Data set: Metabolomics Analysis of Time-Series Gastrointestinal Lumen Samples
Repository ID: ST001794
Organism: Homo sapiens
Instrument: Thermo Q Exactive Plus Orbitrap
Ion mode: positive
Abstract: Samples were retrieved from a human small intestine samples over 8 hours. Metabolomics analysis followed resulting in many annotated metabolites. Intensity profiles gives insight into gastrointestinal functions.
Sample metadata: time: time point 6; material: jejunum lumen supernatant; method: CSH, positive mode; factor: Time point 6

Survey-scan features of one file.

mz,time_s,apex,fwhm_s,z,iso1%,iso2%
217.1056,719,1.3e5,4,-,-,-
140.9976,719,1.2e5,8,-,-,-
215.1509,719,9.8e4,19,-,-,-
304.2621,719,1.9e5,6,-,-,-
258.1505,719,1.4e5,2,-,-,-
495.4155,719,1.3e5,5,-,-,-
173.0791,719,1.2e5,4,-,-,-
600.8473,719,1.1e5,8,-,-,-
352.2471,720,1.5e5,3,-,-,-
490.8713,720,1.5e5,6,-,-,-
158.0351,720,1.5e5,6,-,-,-
321.2607,720,1.3e5,5,-,-,-
128.9539,720,1.0e5,5,-,-,-
372.3205,720,1.0e5,6,-,-,-
430.2449,720,1.4e5,2,-,-,-
215.1058,720,1.3e5,3,-,-,-
598.8503,720,2.7e5,21,-,-,-
159.0272,720,1.8e5,52,-,-,-
343.3331,721,1.8e5,9,-,-,-
498.9027,721,2.4e5,12,-,-,-
227.9562,721,1.3e5,1,-,-,-
506.4222,721,1.2e5,3,-,-,-
359.3284,721,1.2e5,4,-,-,-
413.3749,721,1.1e5,3,-,-,-
166.1595,721,1.1e5,4,-,-,-
734.8254,721,9.9e4,10,-,-,-
436.3276,722,3.5e5,18,-,-,-
757.6857,722,2.0e5,2,1,61,-
292.2276,722,1.7e5,2,-,-,-
481.2551,722,1.5e5,3,-,-,-
466.3812,722,1.4e5,5,-,-,-
750.5613,722,1.3e5,3,-,-,-
187.0624,722,3.1e5,28,-,-,-
676.8664,722,1.7e5,3,-,-,-
752.7301,722,1.7e5,3,1,66,-
457.4379,722,1.1e5,3,-,-,-
279.2331,723,1.2e5,4,-,-,-
200.1927,723,1.5e5,3,-,-,-
344.8672,723,1.2e5,6,-,-,-
142.9967,723,3.7e5,6,-,-,-
422.3279,724,1.9e5,4,-,-,-
259.1484,724,3.7e5,45,-,-,-
225.1969,724,2.9e5,47,-,-,-
138.0919,724,1.2e5,3,-,-,-
384.3681,725,1.7e5,9,-,-,-
362.0190,725,1.3e5,2,-,-,-
447.9053,725,1.2e5,4,-,-,-
142.0043,725,4.8e5,27,-,-,-
760.8287,725,2.0e5,2,-,-,-
341.3178,725,1.4e5,7,-,-,-
220.9350,725,1.2e5,3,-,-,-
342.3124,725,1.2e5,5,-,-,-
381.2993,725,1.1e5,20,-,-,-
502.3186,726,1.1e5,7,-,-,-
214.0370,727,4.0e5,6,-,-,-
187.1270,727,1.4e5,3,-,-,-
237.0767,727,2.2e5,13,-,-,-
214.1206,727,1.8e5,3,-,-,-
196.2202,727,1.1e5,4,-,-,-
450.3593,728,4.2e5,48,1,32,-
399.3598,728,1.8e5,3,-,-,-
158.0201,728,1.6e5,4,-,-,-
228.1969,729,1.2e5,3,-,-,-
227.9561,729,1.2e5,11,-,-,-
274.8823,729,1.2e5,8,-,-,-
164.1370,729,1.0e5,5,-,-,-
302.1988,729,1.3e5,10,-,-,-
354.3129,729,1.2e5,11,-,-,-
214.1163,730,2.0e5,6,-,-,-
254.2489,730,1.7e5,18,-,-,-
196.1811,730,1.6e5,11,-,-,-
140.9978,730,1.1e5,5,-,-,-
214.1095,730,4.4e5,4,-,-,-
268.2280,730,1.7e5,4,-,-,-
501.4103,730,1.4e5,14,-,-,-
372.3209,730,1.3e5,5,-,-,-
280.1638,730,1.3e5,3,-,-,-
130.1617,730,3.4e5,2,-,-,-
398.3839,730,1.6e5,10,-,-,-
214.0679,731,1.9e5,4,-,-,-
263.2381,731,1.3e5,8,-,-,-
536.8044,731,1.2e5,11,-,-,-
188.0545,732,4.9e5,48,-,-,-
200.0746,732,3.7e5,58,-,-,-
217.0986,732,1.1e5,13,-,-,-
214.1444,732,5.5e5,15,-,-,-
297.2631,733,2.5e5,46,-,-,-
472.4377,733,1.4e5,3,-,-,-
196.1202,734,1.2e5,8,-,-,-
167.0347,734,2.1e5,16,-,-,-
210.0592,734,2.0e5,7,-,-,-
448.3519,734,1.8e5,20,-,-,-
206.8947,734,1.5e5,8,-,-,-
122.0969,734,1.5e5,6,-,-,-
400.8290,734,1.2e5,12,-,-,-
284.9945,734,1.1e5,8,-,-,-
130.1538,735,1.4e5,18,-,-,-
140.1268,735,1.2e5,5,-,-,-
354.3130,735,9.8e4,22,-,-,-
399.3962,735,3.7e5,42,1,18,-
279.2334,735,1.2e5,10,-,-,-
214.0713,736,3.7e5,25,-,-,-
481.4002,736,1.8e5,14,-,-,-
172.1339,736,1.7e5,8,-,-,-
158.0199,736,1.5e5,13,-,-,-
188.1287,736,1.1e5,12,-,-,-
310.2389,736,1.8e5,11,-,-,-
177.0222,736,1.5e5,4,-,-,-
161.0074,736,1.3e5,7,-,-,-
201.0590,736,1.0e5,4,-,-,-
292.2279,737,1.6e5,5,-,-,-
170.1181,737,1.5e5,3,-,-,-
130.1652,737,1.3e5,3,-,-,-
170.1545,737,1.2e5,3,-,-,-
142.0010,737,1.1e5,6,-,-,-
215.1514,737,1.0e5,31,-,-,-
172.2066,737,4.3e5,48,-,-,-
214.0678,738,2.1e5,6,-,-,-
155.1548,738,1.7e5,13,-,-,-
214.1096,738,4.2e5,7,-,-,-
314.2700,738,1.3e5,4,-,-,-
158.0634,738,9.6e4,32,-,-,-
468.8165,738,1.2e5,4,-,-,-
199.1819,738,9.4e4,6,-,-,-
386.3839,739,1.6e5,7,-,-,-
487.3950,739,1.4e5,3,-,-,-
209.0816,739,1.3e5,3,-,-,-
191.0712,739,1.2e5,4,-,-,-
588.8212,739,1.6e5,5,-,-,-
198.1969,739,1.3e5,3,-,-,-
295.2472,739,1.1e5,5,-,-,-
170.0277,739,1.1e5,10,-,-,-
198.1775,740,2.6e5,7,-,-,-
214.9578,740,2.1e5,11,-,-,-
515.4260,740,1.4e5,6,-,-,-
214.1169,740,1.0e5,6,-,-,-
397.3803,740,5.2e5,43,-,-,-
214.0705,740,3.1e5,15,-,-,-
285.2911,740,1.5e5,4,-,-,-
256.2643,740,1.4e5,8,-,-,-
315.2113,741,5.3e5,41,-,-,-
367.3372,741,3.0e5,2,-,-,-
158.1910,741,2.4e5,48,-,-,-
371.3645,741,1.3e5,6,-,-,-
443.4224,741,1.2e5,3,-,-,-
258.1282,741,1.2e5,9,-,-,-
283.2838,741,3.6e5,32,-,-,-
196.1811,742,1.6e5,9,-,-,-
495.4160,742,1.4e5,5,-,-,-
536.8045,742,1.3e5,11,-,-,-
218.0853,742,2.9e5,19,-,-,-
213.2286,742,2.3e5,5,-,-,-
342.8700,742,2.2e5,17,-,-,-
214.0644,742,2.1e5,4,-,-,-
208.8920,742,1.8e5,2,-,-,-
457.4383,742,1.2e5,6,-,-,-
209.2021,743,3.1e5,43,-,-,-
192.1391,743,1.8e5,10,-,-,-
232.1149,743,1.4e5,25,-,-,-
157.9908,743,1.2e5,9,-,-,-
356.3171,743,1.1e5,10,-,-,-
1102.0770,743,4.6e5,2,-,-,-
1101.0724,743,3.9e5,2,-,-,-
1072.0217,743,3.7e5,2,-,-,-
198.1776,743,2.7e5,13,-,-,-
366.3745,743,2.4e5,5,-,-,-
123.8962,743,8.6e4,2,-,-,-
214.1180,743,1.6e5,4,-,-,-
121.0289,743,1.6e5,5,-,-,-
140.9979,743,1.3e5,19,-,-,-
520.4379,743,8.1e4,14,-,-,-
294.2441,744,3.4e5,42,-,-,-
186.2224,744,2.8e5,48,-,-,-
158.0353,744,1.5e5,16,-,-,-
130.1651,744,1.5e5,5,-,-,-
546.8331,744,2.6e5,13,-,-,-
256.0473,744,1.7e5,7,-,-,-
394.2947,744,1.6e5,10,-,-,-
284.2786,744,1.4e5,7,-,-,-
140.1269,744,1.3e5,7,-,-,-
234.1159,744,1.2e5,5,-,-,-
534.4539,745,3.2e5,34,-,-,-
195.1865,745,3.0e5,44,-,-,-
167.1549,745,2.3e5,13,-,-,-
278.2492,745,1.5e5,5,-,-,-
401.3753,745,2.4e5,10,-,-,-
415.3911,745,1.8e5,14,-,-,-
152.1441,745,1.2e5,6,-,-,-
123.1019,745,1.1e5,44,-,-,-
284.2963,745,1.0e5,10,-,-,-
412.8548,746,2.0e5,15,-,-,-
312.2547,746,1.7e5,5,-,-,-
548.4695,747,2.6e5,34,-,-,-
391.3158,747,1.7e5,9,-,-,-
419.3172,747,1.6e5,4,-,-,-
402.8259,747,1.2e5,19,-,-,-
372.3205,747,1.2e5,4,-,-,-
130.1875,747,8.2e4,4,-,-,-
339.3466,747,2.1e5,28,-,-,-
291.2442,748,2.3e5,38,-,-,-
